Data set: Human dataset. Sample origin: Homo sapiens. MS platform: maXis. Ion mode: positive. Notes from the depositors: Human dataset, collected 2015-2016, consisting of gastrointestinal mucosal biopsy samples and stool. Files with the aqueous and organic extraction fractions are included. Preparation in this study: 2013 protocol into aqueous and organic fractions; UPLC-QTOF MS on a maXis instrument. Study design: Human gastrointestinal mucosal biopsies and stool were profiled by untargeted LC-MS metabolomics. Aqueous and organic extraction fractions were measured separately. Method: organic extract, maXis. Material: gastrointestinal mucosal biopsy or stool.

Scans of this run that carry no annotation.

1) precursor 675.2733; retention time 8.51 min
133.064	2
184.075	18
211.150	2
217.975	2
289.103	2
305.240	2
331.220	2
343.218	2
349.268	2
370.188	3
400.839	2
409.171	16
409.228	3
410.172	4
415.857	2
444.453	2
471.125	4
472.122	3
592.636	2
598.228	2
655.411	2
675.275	100

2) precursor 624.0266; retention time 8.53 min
455.983	4
477.984	8
539.998	18
558.012	7
622.022	100

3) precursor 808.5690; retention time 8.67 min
146.981	29
184.072	100
185.074	6
603.521	7
625.507	12
626.507	7
749.496	13
750.497	6
808.569	13

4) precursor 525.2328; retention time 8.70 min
107.086	5
125.002	9
125.064	5
149.178	5
173.100	5
184.072	8
185.080	4
239.104	4
319.194	5
320.255	5
340.217	8
343.190	4
355.892	5
391.164	12
402.255	5
413.766	5
436.142	5
458.996	4
478.331	6
486.276	4
506.366	7
525.233	100

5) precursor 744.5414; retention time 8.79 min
109.033	5
119.091	4
122.895	4
124.999	5
138.052	13
138.072	5
148.115	5
177.162	5
184.071	100
204.081	7
214.116	4
239.227	4
247.128	4
319.223	4
337.267	7
401.182	4
508.253	5
601.485	4
602.470	4
603.519	47
604.529	16
605.537	4

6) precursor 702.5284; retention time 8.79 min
95.088	32
125.002	14
176.991	14
184.070	100
186.085	15
225.219	14
236.230	14
248.107	14
255.149	14
259.091	16
266.280	25
282.269	13
313.266	30
324.143	13
339.281	48
339.316	14
340.283	39
351.242	14
364.255	19
415.104	14
538.565	16
561.510	27

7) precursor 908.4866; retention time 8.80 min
92.075	14
104.106	20
184.069	37
208.927	15
209.183	14
213.834	18
227.126	14
283.015	57
305.975	100
306.980	37
328.964	16
337.270	17
338.270	16
341.303	19
504.366	15
544.212	15
545.841	15
627.521	25
629.544	18
650.169	15
858.087	14
908.490	34

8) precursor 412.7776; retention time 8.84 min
115.977	12
119.020	17
124.999	33
162.947	14
163.017	23
181.028	13
181.114	12
184.075	22
221.084	14
287.139	12
313.209	14
319.194	100
320.198	17
321.201	19
323.222	19
324.226	15
337.204	82
338.210	47
339.223	24
341.234	16
355.210	17
359.243	14

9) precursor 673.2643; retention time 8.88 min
96.097	10
109.031	11
169.957	10
171.110	10
184.076	12
185.079	10
201.127	10
276.078	11
278.225	11
289.095	11
295.139	10
321.239	13
331.083	11
349.192	10
375.073	13
381.425	11
393.207	11
421.189	13
446.871	11
463.268	10
497.272	10
673.270	100

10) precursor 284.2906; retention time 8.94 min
97.070	18
102.966	11
105.068	11
113.940	12
115.963	16
116.106	34
117.111	12
133.860	11
135.116	16
138.127	12
149.131	12
158.153	12
161.137	13
180.895	12
183.117	12
184.126	12
199.150	15
215.890	22
227.875	11
230.866	25
271.185	15
284.292	100

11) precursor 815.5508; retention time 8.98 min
97.025	4
163.149	10
166.059	4
184.072	100
185.076	13
186.078	11
203.179	4
363.291	6
502.320	15
503.324	5
506.362	12
507.347	6
603.527	6
627.523	5
628.524	7
629.538	31
630.543	22
633.488	4
811.568	4
812.593	5
813.589	6

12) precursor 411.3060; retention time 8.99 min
116.970	11
151.028	11
155.006	15
162.947	13
162.966	12
170.999	12
171.034	11
181.026	26
184.072	14
185.012	11
197.032	10
198.976	13
319.195	91
320.200	21
321.206	25
322.240	10
337.206	100
338.206	32
339.218	14
341.234	19
357.237	13
411.309	68

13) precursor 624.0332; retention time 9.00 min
477.990	8
540.007	15
558.017	5
622.030	100

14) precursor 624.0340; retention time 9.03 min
475.992	4
477.989	5
540.005	14
558.017	5
622.030	100

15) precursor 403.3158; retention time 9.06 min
98.027	8
98.968	11
115.966	10
123.036	7
123.117	7
131.961	13
133.062	9
134.819	8
145.101	7
145.888	8
149.986	8
175.007	8
179.022	8
185.013	9
186.962	13
219.060	8
223.995	7
251.085	8
268.112	8
342.418	8
373.206	8
403.315	100

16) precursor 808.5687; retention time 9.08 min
146.981	100
184.072	60
465.229	4
603.523	22
604.528	11
625.505	51
626.509	23
627.512	6
749.496	42
750.498	21
751.501	5
808.568	56

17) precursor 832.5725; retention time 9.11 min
125.001	12
146.981	56
166.988	9
167.175	11
184.073	100
233.080	10
301.218	9
312.953	9
341.299	11
484.888	9
489.230	9
539.825	9
625.510	9
627.529	10
628.524	12
649.511	50
650.513	46
651.515	19
773.502	39
774.500	18
775.514	17
832.576	71

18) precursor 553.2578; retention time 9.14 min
119.087	5
124.120	6
161.137	5
184.077	7
205.017	8
295.194	7
303.238	5
313.212	6
332.225	6
343.192	11
354.204	6
355.147	5
362.282	6
419.186	8
424.106	5
425.284	5
490.089	6
506.359	14
507.359	5
507.446	5
520.656	6
553.258	100

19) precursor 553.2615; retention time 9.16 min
109.105	7
119.089	7
125.006	7
161.012	6
169.110	6
174.162	6
184.077	10
217.082	7
235.088	6
248.877	8
337.114	7
337.175	9
343.198	8
409.237	6
419.193	9
455.137	6
503.328	7
504.364	7
506.365	8
507.366	12
519.203	6
553.261	100

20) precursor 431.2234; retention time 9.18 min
123.119	10
133.066	12
145.024	11
147.119	10
163.023	12
164.093	11
165.023	11
170.995	12
174.992	12
189.011	17
189.933	11
191.002	11
199.001	19
227.061	12
239.056	15
264.958	10
269.083	10
309.176	14
310.184	11
334.327	12
335.130	10
431.222	100

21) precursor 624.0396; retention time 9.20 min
393.976	4
476.000	5
477.994	7
540.010	15
558.020	5
622.033	100

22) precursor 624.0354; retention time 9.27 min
477.990	6
540.006	16
558.015	4
622.030	100

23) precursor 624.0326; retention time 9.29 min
477.988	6
540.004	16
558.019	4
622.029	100
624.035	4

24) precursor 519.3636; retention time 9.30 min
95.088	7
168.115	8
173.070	8
184.070	15
192.077	10
199.021	7
213.019	8
283.147	8
284.031	8
307.004	10
321.229	7
338.199	9
339.289	8
354.202	11
375.150	8
432.345	8
434.366	9
443.913	8
459.337	7
462.347	7
517.388	9
519.365	100

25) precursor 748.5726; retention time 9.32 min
123.117	5
124.999	6
135.118	6
184.073	100
185.077	14
294.317	4
313.277	6
361.271	11
362.268	4
365.225	5
369.345	6
389.294	5
392.288	5
558.001	6
603.512	6
604.532	10
605.537	9
611.530	4
745.438	4
748.568	10

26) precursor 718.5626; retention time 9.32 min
124.999	4
135.116	4
184.073	100
185.077	9
409.167	15
455.133	17

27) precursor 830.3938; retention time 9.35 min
138.055	6
146.979	11
184.069	15
217.153	11
283.043	6
374.088	8
391.755	7
526.242	6
556.256	7
576.205	8
577.212	7
592.247	19
594.254	6
596.239	7
609.239	18
649.492	8
650.498	7
664.972	6
773.489	9
812.382	16
813.469	6
830.394	100

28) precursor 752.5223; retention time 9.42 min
107.082	11
119.083	17
131.081	11
146.978	9
149.093	13
149.124	14
155.003	11
161.124	14
184.067	58
185.067	12
203.170	15
279.252	9
294.308	17
296.314	11
307.289	12
330.267	10
361.259	100
362.261	20
389.296	15
392.276	40
612.512	11
613.524	16

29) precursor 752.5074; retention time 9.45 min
105.064	15
131.077	11
138.043	13
145.091	12
184.063	84
185.065	12
185.120	13
186.066	17
203.167	19
269.211	12
289.270	13
294.299	20
307.283	13
323.302	11
330.249	11
361.250	100
362.254	20
388.261	12
389.271	11
394.268	11
425.271	12
612.502	15

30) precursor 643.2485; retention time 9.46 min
115.959	19
123.115	9
156.983	13
168.054	9
177.104	11
184.060	9
195.906	22
208.159	10
209.196	8
210.919	11
236.931	9
254.946	13
279.103	8
292.095	9
295.174	9
301.122	8
322.288	11
341.180	8
368.166	11
406.300	11
453.250	13
643.248	100

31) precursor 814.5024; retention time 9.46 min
146.972	4
184.062	100
185.065	16
341.284	5
502.297	8
506.326	5
603.488	5
628.501	6
629.508	12
811.549	6

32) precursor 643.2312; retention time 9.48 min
95.051	5
113.053	6
115.956	7
140.058	5
159.015	5
172.104	5
184.071	5
195.904	9
213.915	5
236.926	7
246.153	5
282.266	6
283.972	6
309.101	5
317.286	5
320.919	5
375.132	6
375.262	5
484.172	5
597.258	5
641.234	5
643.232	100

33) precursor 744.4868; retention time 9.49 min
133.090	8
137.128	7
138.043	11
143.004	8
144.049	8
147.078	8
153.073	7
153.113	8
184.058	100
204.069	20
264.246	13
265.227	8
306.252	9
337.249	9
506.343	13
520.248	8
603.480	92
604.478	17
605.486	14
653.382	7
742.492	7
744.493	9

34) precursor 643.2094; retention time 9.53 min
115.952	2
125.084	1
155.093	1
184.050	2
204.086	1
213.904	2
292.914	1
324.209	1
343.186	1
375.123	2
376.111	2
377.118	1
393.114	2
423.208	2
460.185	1
571.060	1
622.237	2
623.239	2
624.233	2
629.177	1
638.249	2
643.208	100

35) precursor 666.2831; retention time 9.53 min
75.045	5
121.047	6
146.065	5
184.052	10
189.141	5
264.237	5
274.065	5
283.072	5
295.109	5
319.159	5
365.183	5
433.096	5
477.130	6
565.175	5
566.168	7
612.261	5
621.230	100
621.345	6
621.944	14
622.232	33
622.378	6
623.232	20

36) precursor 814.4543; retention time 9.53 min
146.965	5
184.051	100
185.053	13
186.053	5
506.296	7
603.461	6
629.468	12
630.477	6
631.471	4
811.495	5
812.504	5

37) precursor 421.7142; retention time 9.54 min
124.986	46
150.988	31
162.996	93
165.004	33
170.973	40
174.966	40
184.050	100
184.988	81
186.984	36
188.984	42
190.977	37
195.040	31
198.977	41
198.999	40
200.978	33
212.996	32
225.017	32
265.022	30
334.127	67
339.129	32
340.061	34
341.062	51

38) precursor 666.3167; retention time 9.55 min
145.048	8
173.000	8
181.053	10
188.090	8
200.980	8
264.252	8
282.258	9
300.270	8
347.163	8
380.031	9
390.236	8
394.287	8
404.092	8
408.250	9
566.202	10
621.266	100
621.986	22
622.265	40
622.379	8
622.954	8
623.280	10
625.407	8

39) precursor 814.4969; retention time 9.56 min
146.972	4
184.061	100
185.065	15
502.290	7
629.500	12
630.507	5
811.530	5

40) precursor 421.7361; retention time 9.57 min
124.992	59
140.982	28
142.989	42
153.015	33
154.987	52
156.968	34
163.004	100
166.050	43
170.983	52
174.979	32
176.978	39
177.008	32
181.015	27
181.037	29
184.060	63
184.972	68
184.998	30
188.993	43
199.014	28
203.008	35
334.148	40
335.144	34

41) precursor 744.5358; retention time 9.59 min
109.102	13
137.127	6
138.051	12
142.999	8
184.070	100
184.120	6
185.068	15
252.262	6
263.227	7
264.265	11
264.298	7
265.254	8
306.267	12
311.283	8
337.261	7
341.299	7
404.290	6
603.516	53
604.520	24
616.582	8
635.596	8
741.556	9

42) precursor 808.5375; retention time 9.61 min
146.976	54
184.065	100
185.069	5
465.208	4
603.499	17
604.504	11
625.481	35
626.483	21
627.491	4
749.467	34
750.468	15
808.537	46

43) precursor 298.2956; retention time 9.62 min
102.088	13
116.103	5
117.108	4
123.006	3
128.115	3
133.092	3
147.076	3
148.025	3
149.123	3
153.096	3
162.075	3
176.932	3
193.082	3
194.862	3
200.868	3
211.150	3
215.882	4
243.878	3
256.255	5
257.238	8
279.246	3
298.296	100

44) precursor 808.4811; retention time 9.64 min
146.965	51
184.052	100
185.055	7
603.459	16
604.460	6
625.440	30
626.441	18
627.445	4
749.416	27
750.418	11
808.482	37

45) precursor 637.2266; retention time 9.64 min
147.100	9
239.018	6
336.983	39
337.987	5
393.038	37
394.043	8
469.061	12
525.116	42
526.118	13
581.171	100
582.174	35
583.176	9
637.227	34

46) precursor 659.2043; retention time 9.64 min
132.083	1
192.994	1
241.017	1
252.244	1
281.970	1
337.148	1
365.735	2
378.290	1
379.927	1
391.118	1
406.285	1
482.055	1
488.052	2
527.124	3
559.438	1
583.179	2
598.045	1
610.087	2
639.232	5
640.244	3
642.507	2
659.206	100

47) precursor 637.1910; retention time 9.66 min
147.092	11
239.005	5
336.964	39
337.966	5
393.016	46
394.018	7
469.033	10
525.086	41
526.088	10
581.138	100
582.141	30
583.142	7
637.190	28

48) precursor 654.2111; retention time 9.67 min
147.091	6
336.964	18
393.016	25
394.023	5
469.033	7
525.085	28
526.086	7
581.137	100
582.140	33
583.145	6
637.189	62
638.190	26
639.193	4

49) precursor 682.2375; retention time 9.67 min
147.090	6
239.008	6
296.056	5
311.241	4
336.965	21
337.963	5
393.015	27
394.021	14
395.025	5
469.030	5
470.034	9
525.086	14
526.087	31
527.089	7
581.136	45
582.141	100
583.142	48
584.144	9
637.189	32
638.192	78
639.196	42
640.197	9

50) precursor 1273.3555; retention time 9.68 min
525.080	5
581.130	38
582.134	13
637.182	100
638.185	34
639.188	8

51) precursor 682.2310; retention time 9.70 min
147.089	6
148.093	4
336.961	17
337.958	8
393.010	27
394.016	22
395.019	4
470.028	6
525.077	16
526.081	31
527.084	9
581.131	44
582.133	100
582.206	5
583.135	39
584.138	8
637.179	25
638.186	56
639.189	25
640.192	7

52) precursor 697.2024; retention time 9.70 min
147.089	6
336.959	10
393.010	11
525.077	12
581.130	48
582.134	15
637.180	35
638.185	14
639.185	4
659.159	100
660.161	24

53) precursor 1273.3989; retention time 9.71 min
525.097	5
581.150	47
582.152	12
583.156	5
637.203	100
638.207	37
639.211	8

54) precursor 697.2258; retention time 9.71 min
336.973	4
393.023	7
525.095	12
581.151	31
582.151	11
637.203	21
638.210	10
659.182	100
660.186	27

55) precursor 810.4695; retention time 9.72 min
146.959	19
184.045	100
185.049	8
604.444	5
625.416	11
626.421	5
749.388	10
750.391	6
808.450	15
810.467	8

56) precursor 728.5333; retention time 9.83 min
95.084	10
119.083	10
136.118	11
140.980	10
184.068	62
217.158	10
219.175	10
269.226	9
294.304	16
307.290	13
334.160	10
337.264	100
338.267	24
338.320	10
339.276	17
340.283	14
365.298	10
367.238	15
392.282	27
447.214	12
460.366	10
502.314	12

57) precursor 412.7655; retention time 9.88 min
110.981	11
114.097	12
124.997	27
128.963	12
135.116	10
147.896	11
158.964	11
161.069	11
163.009	22
171.017	10
179.981	12
181.022	24
184.064	21
226.056	11
229.141	11
262.822	11
319.185	47
320.189	23
337.194	100
338.195	24
348.293	11
355.197	24

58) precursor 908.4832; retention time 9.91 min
109.101	7
184.070	9
274.096	7
283.013	32
303.972	18
305.973	100
306.025	7
306.975	15
307.976	10
337.262	13
498.222	10
502.315	11
503.317	13
507.334	10
507.421	8
603.529	10
604.515	11
627.509	11
629.548	9
630.623	8
648.610	11
908.488	31

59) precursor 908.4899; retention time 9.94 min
136.076	8
151.049	8
184.070	14
202.982	7
230.057	9
230.908	7
246.900	9
283.014	19
305.975	100
306.975	11
343.366	8
403.311	7
560.238	7
604.542	9
623.483	7
629.537	10
750.483	8
758.208	7
805.870	7
808.575	7
906.430	8
908.486	30

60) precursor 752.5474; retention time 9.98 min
121.102	14
129.057	15
133.109	15
157.100	12
171.115	18
184.073	100
203.177	30
269.225	25
294.314	19
307.292	14
361.270	94
362.271	35
363.281	15
389.304	16
390.310	15
392.289	31
393.289	12
577.505	15
578.513	18
611.529	13
612.523	17
613.552	18
